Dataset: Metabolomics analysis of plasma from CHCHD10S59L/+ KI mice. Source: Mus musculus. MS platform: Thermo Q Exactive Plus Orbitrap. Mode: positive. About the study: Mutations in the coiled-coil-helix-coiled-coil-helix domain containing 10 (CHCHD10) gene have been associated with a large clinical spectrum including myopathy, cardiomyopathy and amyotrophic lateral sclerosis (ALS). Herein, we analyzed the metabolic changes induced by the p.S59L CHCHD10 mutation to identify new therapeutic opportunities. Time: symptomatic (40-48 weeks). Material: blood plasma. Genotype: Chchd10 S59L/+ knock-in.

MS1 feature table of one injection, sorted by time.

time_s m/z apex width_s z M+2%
82 451.354 5.7e5 3 - -
82 99.045 3.6e5 1 - -
83 174.055 2.0e6 2 - -
83 69.070 1.3e6 1 - -
83 649.478 9.2e5 3 - -
83 562.086 9.0e5 3 - -
83 211.133 8.0e5 4 - -
83 72.045 7.7e5 3 - -
83 281.096 6.1e5 2 - -
83 227.128 5.9e5 6 - -
83 753.556 2.2e6 2 2 -
83 718.028 1.8e6 2 2 -
83 710.517 1.7e6 2 2 -
83 724.535 1.5e6 3 - -
83 151.087 1.2e6 2 - -
83 512.417 1.2e6 2 - -
83 668.491 1.1e6 3 - -
83 689.508 1.1e6 2 - -
83 731.541 1.0e6 3 2 -
83 811.597 9.7e5 3 2 -
83 747.549 8.9e5 3 - -
83 833.608 8.6e5 3 - -
83 397.307 8.1e5 2 - -
83 547.407 7.9e5 3 - -
83 140.107 7.8e5 3 - -
83 526.432 7.7e5 2 - -
83 570.459 7.4e5 2 - -
83 467.349 7.3e5 2 - -
83 103.055 6.9e5 5 - -
83 59.037 6.9e5 4 - -
83 611.118 6.5e5 3 - -
83 238.144 6.4e5 3 - -
83 409.190 5.7e5 3 - -
83 542.737 5.4e5 3 - -
83 270.171 5.3e5 3 - -
83 178.123 4.4e5 2 - -
83 637.471 2.0e6 3 2 -
83 361.140 2.0e6 3 - -
83 804.589 1.9e6 2 2 -
83 644.478 1.8e6 2 2 -
83 739.539 1.8e6 2 2 -
83 157.134 1.7e6 1 - -
83 666.492 1.7e6 3 2 -
83 113.097 1.5e6 3 - -
83 115.055 1.5e6 3 - -
83 576.426 1.4e6 3 3 -
83 330.247 1.4e6 2 - -
83 244.155 1.4e6 8 - -
83 615.121 1.4e6 2 3 -
83 608.449 1.3e6 3 - -
83 307.239 1.3e6 3 - -
83 546.401 1.1e6 2 - -
83 426.322 1.1e6 2 - -
83 280.228 1.1e6 2 - -
83 546.311 1.0e6 1 - -
83 586.435 1.0e6 3 2 -
83 634.803 1.0e6 2 - -
83 556.443 1.0e6 2 - -
83 761.064 9.8e5 2 - -
83 702.519 9.7e5 3 2 -
83 481.365 8.9e5 3 - -
83 132.081 8.9e5 3 - -
83 600.444 8.8e5 3 3 -
83 681.998 8.7e5 2 2 -
83 819.594 8.0e5 3 2 -
83 106.074 6.9e5 4 - -
83 157.101 6.6e5 1 - -
83 102.092 6.6e5 6 - -
83 82.066 6.5e5 3 - -
83 442.339 6.2e5 2 - -
83 600.469 5.6e5 3 - -
83 659.146 5.0e5 2 - -
83 768.561 2.2e6 2 2 -
83 688.505 2.1e6 3 2 -
83 797.582 2.0e6 2 2 -
83 100.113 1.9e6 2 - -
83 695.513 1.8e6 3 2 -
83 251.186 1.7e6 3 - -
83 355.260 1.7e6 2 - -
83 782.578 1.6e6 3 2 -
83 367.260 1.6e6 2 - -
83 264.233 1.5e6 2 - -
83 561.751 1.4e6 2 - -
83 790.574 1.4e6 3 2 -
83 610.450 1.3e6 2 3 -
83 189.113 1.3e6 2 - -
83 369.276 1.3e6 3 - -
83 581.099 1.3e6 2 3 -
83 557.079 1.2e6 2 3 -
83 552.407 1.2e6 2 - -
83 590.429 1.1e6 2 - -
83 761.553 1.1e6 2 2 -
83 161.096 1.1e6 2 - -
83 212.129 9.0e5 3 - -
83 537.731 8.7e5 3 - -
83 625.124 8.5e5 3 3 -
83 337.250 8.0e5 3 - -
83 327.265 7.9e5 2 - -
83 322.239 7.8e5 2 - -
83 283.239 7.2e5 2 - -
83 322.250 6.8e5 2 - -
83 664.153 6.8e5 2 - -
83 673.162 6.6e5 3 3 -
83 379.260 6.6e5 3 - -
83 370.281 5.9e5 2 - -
83 383.291 5.8e5 2 - -
83 639.801 5.6e5 2 - -
83 379.297 5.4e5 3 - -
83 323.197 5.3e5 3 - -
83 373.275 5.2e5 2 - -
83 108.081 5.0e5 2 - -
84 659.484 2.2e6 2 2 -
84 263.201 1.6e6 2 - -
84 516.300 1.3e6 2 1 -
84 375.262 1.3e6 2 - -
84 591.101 1.2e6 2 3 -
84 207.039 1.1e6 2 - -
84 630.963 1.1e6 3 - -
84 295.239 9.4e5 3 - -
84 579.428 8.5e5 2 - -
84 74.061 8.3e5 149 - -
84 652.475 8.3e5 3 - -
84 247.206 8.2e5 2 - -
84 110.097 8.0e5 5 - -
84 629.796 7.7e5 4 3 -
84 826.602 7.4e5 3 2 -
84 550.407 7.0e5 2 - -
84 541.399 3.8e5 2 - -
84 564.322 2.2e6 2 1 -
84 725.036 1.7e6 3 2 -
84 608.951 1.6e6 2 - -
84 313.249 1.3e6 3 - -
84 681.497 1.2e6 2 1 -
84 171.115 1.2e6 3 - -
84 595.774 1.2e6 3 3 -
84 163.031 1.0e6 2 - -
84 571.755 9.7e5 3 3 -
84 601.441 9.7e5 3 - -
84 356.255 9.3e5 2 - -
84 245.191 9.3e5 3 - -
84 361.247 8.9e5 2 - -
84 653.815 8.3e5 3 3 -
84 649.143 8.3e5 2 - -
84 226.085 8.1e5 3 - -
84 523.055 8.0e5 2 - -
84 674.001 7.8e5 2 - -
84 182.118 7.7e5 7 - -
84 615.959 7.3e5 2 - -
84 668.825 6.9e5 3 - -
84 403.295 6.2e5 2 - -
84 221.037 5.9e5 3 - -
84 59.050 5.1e5 3 - -
84 594.432 4.8e5 2 - -
84 585.769 4.2e5 3 - -
84 255.207 4.0e5 2 - -
84 783.577 8.5e5 3 - -
84 634.468 8.5e5 1 - -
84 605.778 6.9e5 3 - -
84 260.150 6.1e5 4 - -
84 179.044 4.8e5 2 - -
85 177.047 1.2e6 2 - -
85 182.986 6.5e5 7 - -
85 258.186 5.5e5 3 - -
85 189.128 5.2e5 2 - -
85 231.175 4.3e5 2 - -
85 139.076 1.4e6 7 - -
85 363.227 1.3e6 6 - -
85 137.071 6.2e5 3 - -
85 213.164 4.8e5 3 - -
85 343.251 3.3e5 2 - -
85 276.196 2.2e6 2 1 -
85 146.060 2.0e6 7 - -
85 383.303 1.7e6 11 - -
85 259.170 1.6e6 2 - -
85 248.202 1.4e6 2 - -
85 277.181 1.2e6 3 - -
85 227.176 1.2e6 4 - -
85 250.217 9.2e5 2 - -
85 317.063 7.3e5 5 - -
85 550.306 7.2e5 1 - -
85 179.026 6.9e5 2 - -
85 69.071 4.4e5 2 - -
85 241.192 4.4e5 2 - -
85 227.128 3.1e5 3 - -
85 238.064 1.8e6 6 - -
85 322.202 1.1e6 6 - -
85 400.154 9.2e5 3 - -
85 185.118 7.8e5 4 - -
85 369.287 7.4e5 4 - -
85 203.148 3.2e5 2 - -
86 349.190 1.7e6 3 - -
86 397.271 1.0e6 3 - -
86 207.077 5.8e5 3 - -
86 193.144 5.4e5 5 - -
86 174.149 3.4e5 6 - -
86 518.358 3.3e5 2 - -
86 144.102 2.0e6 7 - -
86 186.113 1.3e6 9 - -
86 127.076 9.7e5 6 - -
86 147.052 5.7e5 6 - -
